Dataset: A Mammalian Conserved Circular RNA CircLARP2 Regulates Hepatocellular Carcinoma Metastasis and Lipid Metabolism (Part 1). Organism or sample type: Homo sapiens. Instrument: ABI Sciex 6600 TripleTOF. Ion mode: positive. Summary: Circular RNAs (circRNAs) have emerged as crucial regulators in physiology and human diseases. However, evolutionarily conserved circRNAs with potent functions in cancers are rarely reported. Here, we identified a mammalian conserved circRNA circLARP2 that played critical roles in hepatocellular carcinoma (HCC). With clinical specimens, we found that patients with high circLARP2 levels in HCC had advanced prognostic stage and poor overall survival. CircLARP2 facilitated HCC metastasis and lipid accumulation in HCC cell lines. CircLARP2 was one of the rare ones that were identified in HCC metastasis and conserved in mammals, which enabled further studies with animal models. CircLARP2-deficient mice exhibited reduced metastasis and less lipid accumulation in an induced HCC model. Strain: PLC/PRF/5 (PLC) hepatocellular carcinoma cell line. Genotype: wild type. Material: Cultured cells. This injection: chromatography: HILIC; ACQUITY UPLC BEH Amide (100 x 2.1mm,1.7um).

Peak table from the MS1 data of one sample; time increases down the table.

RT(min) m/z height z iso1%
0.58 758.212 5.1e3 - -
0.58 651.526 2.5e3 - -
0.59 756.552 2.2e4 1 50
0.59 678.504 2.0e4 - -
0.59 731.540 2.0e4 - -
0.59 754.532 1.8e4 1 43
0.59 690.538 1.4e4 1 44
0.59 692.552 9.2e3 - -
0.59 246.149 4.4e3 - -
0.59 625.516 4.1e3 1 61
0.59 649.515 2.8e3 - -
0.59 549.486 2.6e3 - -
0.60 223.153 1.0e4 - -
0.60 513.533 1.0e4 1 41
0.60 603.530 6.8e3 1 49
0.60 245.134 4.8e3 - -
0.60 398.433 4.8e3 - -
0.60 575.499 4.7e3 1 36
0.60 404.336 4.4e3 - -
0.60 577.513 3.9e3 - -
0.60 798.537 3.9e3 - -
0.60 400.374 3.8e3 - -
0.60 364.259 3.6e3 - -
0.60 740.519 3.3e3 - -
0.60 770.503 3.2e3 - -
0.60 599.501 3.2e3 - -
0.60 147.101 2.9e3 - -
0.60 147.047 2.7e3 - -
0.60 628.535 2.6e3 - -
0.61 357.353 1.7e4 - -
0.61 390.356 8.3e3 1 20
0.61 267.179 7.9e3 - -
0.61 529.529 6.2e3 - -
0.61 457.472 4.5e3 - -
0.61 311.206 2.7e3 - -
0.63 303.172 1.1e4 1 19
0.63 676.451 7.8e3 1 41
0.63 205.084 7.4e3 - -
0.63 301.369 5.9e3 - -
0.63 501.493 4.9e3 - -
0.63 137.070 4.6e3 - -
0.63 368.424 4.0e3 - -
0.63 402.265 3.6e3 - -
0.63 209.136 2.8e3 - -
0.63 418.387 2.7e3 - -
0.64 650.436 1.6e4 1 39
0.64 257.264 4.8e3 - -
0.64 811.662 3.3e3 - -
0.64 270.316 2.9e3 - -
0.64 231.122 2.7e3 - -
0.65 701.557 1.6e4 1 56
0.65 273.425 1.3e4 - -
0.65 725.553 9.9e3 - -
0.65 334.292 8.8e3 - -
0.65 520.329 7.6e3 - -
0.65 675.540 7.5e3 - -
0.65 689.551 6.6e3 - -
0.65 209.139 4.9e3 - -
0.65 652.414 4.2e3 - -
0.65 490.321 3.2e3 - -
0.65 741.524 3.0e3 - -
0.65 813.680 2.7e3 - -
0.66 381.297 5.4e3 - -
0.66 564.356 5.2e3 1 28
0.66 360.319 4.1e3 - -
0.67 358.980 1.7e4 1 26
0.67 393.283 6.7e3 - -
0.67 272.260 6.4e3 1 29
0.67 801.553 5.9e3 1 62
0.67 343.312 3.9e3 - -
0.67 244.188 3.9e3 - -
0.67 189.115 3.2e3 - -
0.68 415.339 1.4e4 1 29
0.68 387.308 1.1e4 1 29
0.68 336.325 7.9e3 - -
0.68 607.388 7.1e3 - -
0.68 239.235 5.5e3 - -
0.68 435.391 5.1e3 1 36
0.68 296.254 5.0e3 - -
0.68 257.247 3.9e3 - -
0.68 312.327 3.9e3 - -
0.68 244.192 3.2e3 - -
0.68 123.116 2.5e3 - -
0.69 310.308 8.0e3 1 23
0.69 608.389 6.1e3 1 33
0.69 237.170 6.0e3 - -
0.69 257.268 4.5e3 - -
0.69 455.330 4.3e3 - -
0.69 253.166 3.2e3 - -
0.69 536.161 2.7e3 - -
0.69 216.194 2.6e3 - -
0.69 278.248 2.5e3 - -
0.69 95.084 2.3e3 - -
0.69 298.276 2.3e3 - -
0.70 427.302 3.7e3 1 40
0.70 658.506 3.0e3 - -
0.70 242.282 2.7e3 - -
0.70 459.274 2.4e3 - -
0.70 229.198 2.3e3 - -
0.72 476.304 7.7e3 1 28
0.72 265.251 6.3e3 - -
0.72 134.063 4.4e3 - -
0.72 314.340 3.5e3 - -
0.72 295.211 2.8e3 - -
0.72 390.263 2.5e3 - -
0.73 149.023 8.5e3 - -
0.73 267.269 8.4e3 - -
0.73 702.537 3.8e3 - -
0.73 415.254 3.5e3 - -
0.73 172.095 2.7e3 - -
0.73 610.181 2.5e3 - -
0.74 281.194 6.8e3 - -
0.74 300.289 5.8e3 - -
0.74 381.307 5.4e3 1 27
0.74 157.075 5.3e3 - -
0.74 307.225 4.2e3 - -
0.74 119.050 2.8e3 - -
0.74 74.022 2.6e3 - -
0.75 196.095 1.8e4 - -
0.75 107.048 1.3e4 - -
0.75 179.070 1.1e4 - -
0.75 136.075 1.0e4 - -
0.75 746.565 5.6e3 - -
0.75 205.087 5.2e3 - -
0.75 91.054 2.5e3 - -
0.76 114.091 2.2e4 1 8
0.76 146.059 4.0e3 - -
0.76 201.160 2.6e3 - -
0.77 84.043 6.9e3 - -
0.77 347.330 3.1e3 - -
0.77 360.373 3.1e3 - -
0.78 325.220 3.2e3 - -
0.79 171.137 5.7e3 - -
0.79 174.053 2.8e3 - -
0.81 325.245 1.5e4 1 22
0.81 125.069 8.6e3 - -
0.81 315.109 3.4e3 - -
0.81 415.250 2.9e3 - -
0.81 125.094 2.3e3 - -
0.81 398.432 2.3e3 - -
0.82 104.070 7.0e3 - -
0.82 117.071 5.8e3 - -
0.82 132.043 5.7e3 - -
0.82 158.057 4.8e3 - -
0.82 86.059 4.8e3 - -
0.82 372.347 3.7e3 1 37
0.82 347.226 2.3e3 - -
0.83 175.085 1.2e4 1 19
0.83 209.140 5.0e3 - -
0.83 231.118 4.1e3 - -
0.83 131.068 2.6e3 - -
0.84 241.189 3.6e3 - -
0.84 344.312 3.5e3 - -
0.84 97.039 2.5e3 - -
0.84 142.121 2.3e3 - -
0.85 231.122 3.6e3 - -
0.85 701.555 3.1e3 - -
0.85 88.076 2.8e3 - -
0.85 216.197 2.7e3 - -
0.85 311.232 2.6e3 - -
0.86 150.054 1.0e4 - -
0.86 158.061 5.9e3 - -
0.86 100.075 4.1e3 - -
0.88 304.310 1.1e4 1 9
0.88 286.308 8.6e3 1 29
0.88 221.091 5.6e3 - -
0.88 306.261 4.4e3 - -
0.88 305.158 2.6e3 - -
0.88 358.244 2.4e3 - -
0.89 90.054 7.5e3 - -
0.89 339.288 3.7e3 - -
0.89 325.247 3.4e3 - -
0.89 301.374 2.9e3 - -
0.89 358.239 2.5e3 - -
0.90 347.332 3.9e3 - -
0.90 289.295 3.5e3 - -
0.91 286.311 9.2e3 1 27
0.91 63.997 8.9e3 - -
0.91 746.566 4.6e3 - -
0.91 784.583 3.8e3 - -
0.91 345.227 2.9e3 - -
0.91 158.080 2.6e3 - -
0.92 263.240 2.8e3 - -
0.93 240.154 6.2e3 - -
0.93 253.162 4.7e3 - -
0.93 296.255 2.5e3 - -
0.93 402.268 2.4e3 - -
0.94 231.096 7.7e3 - -
0.94 359.317 3.0e3 - -
0.94 126.055 2.5e3 - -
0.94 331.285 2.4e3 - -
0.95 363.325 3.4e3 - -
0.95 158.078 2.5e3 - -
0.96 244.091 7.9e3 - -
0.96 356.068 4.4e3 - -
0.96 157.077 3.9e3 - -
0.96 704.527 2.5e3 1 47
0.96 735.556 2.4e3 - -
0.98 273.426 7.4e3 - -
0.98 205.087 4.5e3 - -
0.98 320.304 3.4e3 - -
0.98 136.060 2.5e3 - -
0.99 195.121 2.2e4 - -
0.99 105.044 4.8e3 - -
0.99 111.090 4.3e3 - -
0.99 280.261 3.8e3 - -
0.99 706.531 3.7e3 - -
0.99 147.077 2.9e3 - -
0.99 312.325 2.3e3 - -
1.00 78.033 1.4e4 - -
1.00 233.172 6.8e3 - -
1.00 151.096 6.3e3 - -
1.00 106.028 5.8e3 - -
1.00 192.160 4.6e3 - -
1.01 218.211 1.2e4 1 17
1.01 96.043 8.0e3 - -
1.01 808.579 3.9e3 - -
1.01 202.087 2.7e3 - -
1.01 134.063 2.5e3 - -
1.02 122.679 9.9e3 - -
1.02 257.102 4.1e3 - -
1.03 173.073 5.0e3 - -
1.03 132.046 3.3e3 - -
1.03 248.245 2.9e3 - -
1.04 184.072 8.4e3 - -
1.04 286.311 7.0e3 - -
1.04 341.302 6.7e3 - -
1.04 223.141 5.7e3 - -
1.04 259.283 2.9e3 - -
1.04 89.059 2.7e3 - -
1.04 77.013 2.3e3 - -
1.05 240.151 1.5e4 - -
1.05 184.132 1.1e4 - -
1.05 285.095 4.7e3 - -
1.05 280.266 2.6e3 - -
1.05 387.262 2.3e3 - -
1.06 135.084 2.7e3 - -
1.06 182.093 2.5e3 - -
1.07 201.158 1.6e4 1 11
1.09 102.055 1.9e4 - -
1.09 371.226 8.5e3 - -
1.10 60.044 7.0e3 - -
1.10 354.335 3.3e3 1 24
1.11 261.130 1.5e4 1 13
1.11 241.154 2.4e3 - -
1.12 133.085 1.5e4 - -
1.12 116.069 7.1e3 - -
1.12 286.308 6.5e3 - -
1.12 256.174 4.8e3 - -
1.12 279.155 3.3e3 - -
1.12 334.296 3.2e3 - -
1.12 402.392 2.7e3 1 25
1.13 83.059 6.0e3 - -
1.13 217.107 2.7e3 - -
1.14 329.312 2.8e3 - -
1.14 312.326 2.4e3 - -
1.14 221.152 2.3e3 - -
1.15 356.063 8.0e3 - -
1.15 285.096 4.5e3 - -
1.15 415.255 3.1e3 - -
1.16 317.320 1.1e4 - -
1.16 476.301 4.7e3 - -
1.16 205.087 3.6e3 - -
1.18 82.051 7.1e3 - -
1.18 284.296 3.3e3 - -
1.18 745.587 2.5e3 - -
1.19 375.364 4.3e3 - -
1.19 217.106 3.0e3 - -
1.19 270.276 2.4e3 - -
1.20 291.270 7.8e3 - -
1.20 301.370 4.6e3 - -
1.20 284.292 3.7e3 1 28
1.20 372.228 3.4e3 - -
1.20 98.022 3.2e3 - -
1.21 328.204 9.2e3 1 24
1.21 148.040 6.2e3 - -
1.21 289.291 6.0e3 - -
1.21 125.070 4.5e3 - -
1.22 718.563 3.0e3 - -
1.22 328.232 2.5e3 - -
1.23 177.111 8.4e3 - -
1.23 762.585 4.8e3 - -
1.23 746.570 4.3e3 1 51
1.23 734.555 4.1e3 - -
1.23 321.129 4.1e3 - -
1.23 310.306 2.7e3 - -
1.24 305.153 1.7e4 1 15
1.24 432.276 1.6e4 - -
1.24 357.354 4.9e3 - -
1.25 112.058 4.7e3 - -
1.25 81.033 4.3e3 - -
1.25 536.163 2.8e3 - -
1.25 260.113 2.8e3 - -
1.25 257.264 2.6e3 - -
1.26 273.425 1.2e4 - -
1.26 131.090 8.7e3 - -
1.26 372.344 3.0e3 - -
1.26 120.043 2.7e3 - -
1.26 701.558 2.6e3 - -
1.26 719.573 2.4e3 - -
1.26 259.278 2.3e3 - -
1.26 611.179 2.3e3 - -
1.26 192.173 2.3e3 - -
1.27 273.429 1.3e4 - -
1.27 145.076 5.8e3 - -
1.27 746.560 4.2e3 1 53
1.27 72.044 4.2e3 - -
1.27 139.110 2.9e3 - -
1.27 744.547 2.8e3 - -
1.28 256.262 1.0e4 - -
1.28 356.066 9.2e3 - -
1.28 759.576 7.3e3 - -
1.28 205.083 4.2e3 - -
1.28 277.286 4.1e3 - -
1.28 390.355 4.0e3 - -
1.28 203.079 3.3e3 - -
1.28 240.151 3.1e3 - -
1.28 789.613 2.9e3 - -
1.28 255.163 2.7e3 - -
1.28 310.309 2.6e3 - -
1.28 763.593 2.5e3 - -
1.29 130.064 2.2e4 - -
1.29 374.360 1.4e4 - -
1.29 296.253 5.5e3 - -
1.29 784.577 5.0e3 - -
1.30 132.043 5.6e3 - -
1.30 477.311 3.2e3 - -
1.30 705.578 3.0e3 - -
1.31 158.059 5.9e3 - -
1.31 277.281 4.8e3 - -
1.31 746.567 4.3e3 1 74
1.31 808.579 4.0e3 - -
1.31 81.034 3.9e3 - -
1.31 227.175 3.8e3 - -
1.31 226.180 3.1e3 - -
1.32 211.106 1.0e4 - -
1.32 372.229 4.3e3 - -
1.32 231.250 4.0e3 - -
1.32 72.044 3.6e3 - -
1.32 329.112 2.4e3 - -
1.32 189.113 2.3e3 - -
1.33 108.054 4.3e3 - -
1.33 285.100 4.0e3 - -
1.33 146.059 3.8e3 - -
1.33 536.162 3.1e3 - -
1.36 81.043 7.1e3 - -
1.36 675.538 3.2e3 - -
1.37 328.202 1.5e4 1 19
1.37 365.154 3.8e3 1 17
1.37 231.254 3.1e3 - -
1.37 228.229 2.3e3 - -
1.39 357.065 2.5e3 - -
1.40 349.181 8.1e3 - -
1.40 329.204 4.9e3 - -
1.40 205.085 4.5e3 1 16
1.40 102.054 3.3e3 - -
1.42 129.065 3.3e3 - -
1.42 149.069 2.5e3 - -
1.42 131.068 2.5e3 - -
1.43 203.102 1.2e4 1 13
1.43 157.074 3.6e3 - -
1.43 122.059 3.5e3 - -
1.43 300.287 3.3e3 - -
1.43 169.068 3.0e3 - -
1.44 334.295 7.1e3 1 19
1.44 147.077 5.8e3 - -
1.44 148.061 2.6e3 - -
1.47 147.075 5.6e3 - -
1.50 233.170 3.6e3 - -
1.50 409.180 2.5e3 - -
1.51 393.208 4.0e3 - -
1.52 276.278 5.4e3 - -
1.55 250.094 4.7e3 - -
1.55 284.331 2.8e3 1 27
1.56 314.092 3.1e3 - -
1.57 406.348 2.9e3 1 30
1.57 89.070 2.6e3 - -
1.59 314.088 2.8e3 - -
1.60 352.251 3.3e3 - -
1.60 180.068 2.4e3 - -
1.61 513.533 3.4e3 - -
1.61 310.307 2.9e3 - -
1.64 415.252 1.2e4 1 24
1.64 218.092 8.9e3 - -
1.64 163.041 5.8e3 - -
1.64 808.580 4.4e3 - -
1.65 61.039 2.0e4 - -
1.65 306.262 1.5e4 1 19
1.65 485.502 5.8e3 1 37
1.65 610.182 2.6e3 - -
1.66 145.074 6.4e3 - -
1.66 173.070 6.2e3 - -
1.66 437.232 3.3e3 - -
1.66 297.174 3.2e3 - -
1.66 207.123 3.1e3 - -
1.66 119.035 3.1e3 - -
1.66 453.208 2.4e3 - -
1.67 161.091 1.6e4 - -
1.67 137.063 5.5e3 - -
1.67 135.065 2.5e3 - -
